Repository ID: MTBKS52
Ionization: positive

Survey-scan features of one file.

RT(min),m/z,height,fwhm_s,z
10.45,369.149,1.0e1,8,-
10.45,263.240,1.0e1,4,-
10.45,347.300,8.1e0,3,-
10.46,243.210,2.3e1,5,-
10.47,660.373,4.1e1,8,-
10.48,184.990,2.7e1,4,-
10.48,696.402,2.3e1,5,-
10.48,262.232,2.1e1,4,-
10.48,697.430,6.1e0,6,-
10.49,704.848,2.8e1,8,-
10.50,275.205,1.0e1,7,-
10.51,128.958,3.4e1,4,-
10.51,696.417,2.3e1,3,-
10.51,706.844,2.0e1,3,-
10.51,154.995,1.4e1,3,-
10.51,143.958,1.4e1,3,-
10.51,184.994,1.2e1,3,-
10.51,779.300,9.1e0,5,-
10.52,241.892,2.0e1,6,-
10.53,704.337,3.6e1,4,-
10.53,113.015,1.1e1,5,-
10.53,452.232,9.5e0,4,-
10.54,569.248,2.7e1,4,-
10.54,578.304,8.1e0,5,-
10.55,182.984,1.9e1,6,-
10.56,293.215,1.8e1,5,-
10.57,492.273,2.6e1,5,-
10.57,114.968,8.1e0,4,-
10.58,731.306,5.2e1,9,-
10.59,595.290,2.8e1,7,-
10.59,115.968,2.1e1,8,-
10.59,258.887,9.1e0,5,-
10.60,130.968,3.2e1,7,-
10.60,617.263,1.5e1,4,-
10.60,728.307,1.0e1,8,-
10.60,100.010,7.9e0,7,-
10.60,111.524,1.9e1,11,-
10.60,141.001,1.1e1,4,-
10.60,287.634,8.1e0,5,-
10.61,112.518,1.6e1,8,-
